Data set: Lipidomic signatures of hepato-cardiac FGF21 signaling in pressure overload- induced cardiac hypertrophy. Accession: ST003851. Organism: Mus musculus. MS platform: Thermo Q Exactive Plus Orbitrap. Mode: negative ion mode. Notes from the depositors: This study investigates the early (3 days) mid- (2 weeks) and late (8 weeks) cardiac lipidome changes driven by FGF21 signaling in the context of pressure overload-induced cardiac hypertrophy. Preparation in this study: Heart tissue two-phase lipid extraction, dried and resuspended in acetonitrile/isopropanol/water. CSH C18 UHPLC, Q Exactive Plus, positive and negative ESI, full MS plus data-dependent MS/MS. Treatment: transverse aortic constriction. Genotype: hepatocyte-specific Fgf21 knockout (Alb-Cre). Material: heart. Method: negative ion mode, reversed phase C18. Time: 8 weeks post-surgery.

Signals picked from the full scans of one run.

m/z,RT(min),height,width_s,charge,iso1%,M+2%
463.023,9.55,6.1e4,37,-,-,-
429.018,9.55,5.9e4,4,-,-,-
597.039,9.55,5.9e4,7,-,-,-
577.032,9.55,5.9e4,22,-,-,-
164.996,9.55,5.8e4,45,-,-,-
749.064,9.55,5.8e4,11,-,-,-
890.466,9.56,3.6e5,10,-,-,-
924.477,9.56,3.5e5,16,1,35,-
872.477,9.56,2.6e5,9,1,70,-
179.859,9.56,2.3e5,15,-,-,-
627.029,9.56,9.4e4,13,-,-,-
1044.857,9.56,8.4e4,34,1,56,-
267.010,9.56,7.7e4,12,-,-,-
483.009,9.56,7.2e4,81,-,-,-
509.044,9.56,6.9e4,36,-,-,-
537.018,9.56,6.5e4,22,-,-,-
641.046,9.56,5.8e4,11,-,-,-
947.430,9.57,3.4e5,8,-,-,-
842.533,9.57,2.3e5,14,-,-,-
582.530,9.57,1.7e5,19,-,-,-
726.645,9.57,1.6e5,18,1,43,-
477.038,9.57,7.9e4,13,-,-,-
751.042,9.57,7.2e4,12,-,-,-
701.044,9.57,7.1e4,14,-,-,-
613.050,9.57,5.9e4,14,-,-,-
665.045,9.57,5.9e4,14,-,-,-
212.849,9.59,3.6e5,7,-,-,-
182.861,9.59,2.3e5,16,-,-,-
214.851,9.59,1.8e5,13,-,-,-
180.855,9.59,1.4e5,15,-,-,-
399.010,9.59,1.0e5,12,-,-,-
309.174,9.59,1.0e5,12,-,-,-
474.286,9.59,8.4e4,17,-,-,-
545.026,9.59,7.1e4,16,-,-,-
212.103,9.59,5.7e4,16,-,-,-
206.850,9.60,2.0e5,15,-,-,-
211.849,9.60,1.8e5,15,-,-,-
179.856,9.60,1.2e5,15,-,-,-
156.980,9.60,1.2e5,41,-,-,-
214.846,9.60,1.2e5,16,-,-,-
401.006,9.60,8.1e4,15,-,-,-
1143.850,9.60,7.5e4,44,-,-,-
485.025,9.60,7.4e4,9,-,-,-
443.016,9.60,7.0e4,11,-,-,-
1326.072,9.60,6.7e4,5,-,-,-
1086.723,9.60,5.8e4,10,-,-,-
581.527,9.62,3.5e5,21,-,-,-
159.974,9.62,2.8e5,49,-,-,-
780.555,9.62,2.3e5,8,1,43,-
550.521,9.62,2.0e5,5,-,-,-
586.498,9.62,1.6e5,8,1,56,-
230.988,9.62,8.1e4,18,-,-,-
266.151,9.62,7.5e4,8,-,-,-
900.487,9.62,7.5e4,6,-,-,-
575.053,9.62,6.7e4,27,-,-,-
563.016,9.62,6.5e4,13,-,-,-
154.991,9.62,6.1e4,100,-,-,-
491.034,9.62,5.7e4,16,-,-,-
922.476,9.63,3.0e5,12,-,-,-
709.647,9.63,9.0e4,19,-,-,-
1007.898,9.63,8.6e4,12,1,80,-
253.119,9.63,8.0e4,27,-,-,-
1131.730,9.63,6.5e4,10,-,-,-
865.617,9.63,6.1e4,16,-,-,-
664.514,9.63,5.7e4,6,-,-,-
473.283,9.65,2.5e5,19,-,-,-
1141.844,9.65,2.1e5,43,-,-,-
728.402,9.65,1.9e5,8,1,44,45
727.403,9.65,1.6e5,7,-,-,-
726.402,9.65,1.2e5,7,-,-,-
913.445,9.65,8.8e4,14,-,-,-
547.022,9.65,7.0e4,92,-,-,-
940.465,9.65,6.9e4,5,-,-,-
742.633,9.65,6.6e4,21,-,-,-
722.402,9.66,1.5e5,6,-,-,-
205.877,9.66,1.4e5,49,-,-,-
725.402,9.66,1.4e5,9,-,-,-
212.997,9.67,9.1e4,28,-,-,-
588.494,9.67,5.9e4,5,-,-,-
251.140,9.67,5.9e4,83,-,-,-
479.034,9.67,5.8e4,133,-,-,-
904.481,9.68,7.5e4,13,-,-,-
255.026,9.68,5.8e4,14,-,-,-
953.485,9.70,1.1e5,9,1,69,-
243.953,9.72,8.0e4,71,-,-,-
293.180,9.72,7.4e4,51,-,-,-
242.816,9.77,6.4e4,40,-,-,-
330.858,9.79,2.6e5,13,-,-,-
206.972,9.80,7.1e4,33,-,-,-
184.863,9.81,6.4e4,48,-,-,-
228.905,9.84,7.6e4,126,-,-,-
1235.801,9.85,1.1e5,8,1,63,-
321.018,9.85,6.1e4,139,-,-,-
850.561,9.86,7.3e4,50,-,-,-
197.856,9.87,8.0e4,41,-,-,-
190.858,9.88,1.0e5,38,-,-,-
353.005,9.88,5.8e4,71,-,-,-
243.906,9.90,2.2e5,45,-,-,-
674.514,9.91,2.3e5,9,1,37,-
894.625,9.91,1.7e5,13,1,66,-
230.988,9.91,6.1e4,10,-,-,-
245.816,9.93,7.3e4,51,-,-,-
173.881,9.93,6.7e4,37,-,-,-
217.878,9.95,3.5e5,36,-,-,-
178.858,9.95,1.5e5,11,-,-,-
202.856,9.95,1.3e5,41,-,-,-
171.884,9.96,2.3e5,32,-,-,-
216.853,9.96,1.8e5,45,-,-,-
200.850,9.96,1.7e5,40,-,-,-
247.892,9.96,1.3e5,33,-,-,-
341.885,9.96,1.1e5,36,-,-,-
240.911,9.96,9.6e4,43,-,-,-
236.841,9.96,7.2e4,33,-,-,-
339.788,9.96,6.4e4,16,-,-,-
180.889,9.96,6.2e4,215,-,-,-
583.040,9.96,6.0e4,117,-,-,-
183.916,9.97,2.0e5,43,-,-,-
227.907,9.97,1.6e5,40,-,-,-
304.866,9.97,1.2e5,46,-,-,-
376.836,9.97,1.0e5,36,-,-,-
219.875,9.99,1.2e5,35,-,-,-
244.829,9.99,6.0e4,46,-,-,-
247.824,10.00,1.4e5,42,-,-,-
752.561,10.01,1.4e5,12,1,51,-
306.868,10.01,6.4e4,42,-,-,-
780.556,10.03,3.5e5,12,1,44,15
906.625,10.03,2.0e5,14,-,-,-
814.598,10.04,1.8e5,17,1,45,-
298.867,10.04,8.8e4,45,-,-,-
161.912,10.06,1.2e5,84,-,-,-
178.858,10.07,1.5e5,11,-,-,-
841.617,10.07,7.0e4,17,-,-,-
779.570,10.07,7.0e4,10,-,-,-
241.825,10.08,9.3e4,49,-,-,-
194.988,10.08,6.0e4,44,-,-,-
326.188,10.09,2.5e5,71,-,-,-
302.865,10.09,9.2e4,48,-,-,-
303.867,10.09,6.4e4,42,-,-,-
840.613,10.10,1.3e5,15,-,-,-
175.888,10.10,9.9e4,36,-,-,-
332.856,10.11,2.4e5,46,-,-,-
795.565,10.11,2.1e5,10,-,-,-
455.014,10.11,6.6e4,143,-,-,-
330.858,10.13,3.2e5,20,-,-,-
201.879,10.13,1.2e5,79,-,-,-
337.856,10.14,7.7e4,45,-,-,-
241.830,10.14,6.0e4,26,-,-,-
860.544,10.15,8.3e4,10,1,60,-
230.988,10.15,7.7e4,15,-,-,-
356.999,10.15,7.3e4,35,-,-,-
941.486,10.17,1.7e5,11,1,66,-
940.487,10.17,8.2e4,12,-,-,-
892.482,10.18,1.2e5,12,1,81,-
319.002,10.18,6.7e4,109,-,-,-
258.901,10.19,3.2e5,45,-,-,-
335.857,10.19,2.5e5,46,-,-,-
210.848,10.19,1.1e5,23,-,-,-
209.880,10.19,8.5e4,52,-,-,-
215.845,10.19,7.4e4,51,-,-,-
332.998,10.19,5.8e4,36,-,-,-
218.877,10.21,1.4e5,114,-,-,-
730.540,10.22,1.3e5,19,-,-,-
747.554,10.22,6.1e4,10,-,-,-
166.890,10.22,5.9e4,8,-,-,-
176.858,10.23,1.0e5,18,-,-,-
245.004,10.23,6.7e4,31,-,-,-
212.997,10.23,6.1e4,8,-,-,-
338.858,10.24,2.5e5,47,-,-,-
818.572,10.24,2.3e5,9,1,45,-
330.858,10.26,3.1e5,9,-,-,-
207.878,10.27,1.7e5,49,-,-,-
204.878,10.27,1.3e5,49,-,-,-
746.551,10.27,9.9e4,10,-,-,-
301.866,10.27,9.6e4,43,-,-,-
736.572,10.27,9.0e4,9,1,40,-
176.858,10.27,7.5e4,16,-,-,-
731.544,10.27,5.8e4,21,-,-,-
198.864,10.28,2.3e5,46,-,-,-
259.901,10.28,8.2e4,47,-,-,-
274.896,10.28,7.9e4,43,-,-,-
243.815,10.28,6.7e4,42,-,-,-
501.036,10.30,6.8e4,43,-,-,-
313.165,10.30,6.2e4,105,-,-,-
330.858,10.31,2.7e5,8,-,-,-
326.188,10.32,2.2e5,12,-,-,-
178.858,10.32,1.7e5,16,-,-,-
850.471,10.32,1.5e5,10,-,-,-
898.476,10.32,8.4e4,13,-,-,-
818.533,10.32,6.8e4,10,1,72,-
311.164,10.34,1.4e5,195,-,-,-
899.475,10.35,1.9e5,11,1,53,-
851.473,10.36,9.5e4,11,-,-,-
463.023,10.40,6.3e4,96,-,-,-
326.188,10.41,2.5e5,10,-,-,-
729.616,10.41,1.5e5,18,-,-,-
763.604,10.41,1.3e5,17,-,-,-
597.019,10.41,5.7e4,60,-,-,-
839.619,10.42,1.7e5,57,-,-,-
743.611,10.42,1.3e5,14,1,46,-
744.601,10.42,7.2e4,11,-,-,-
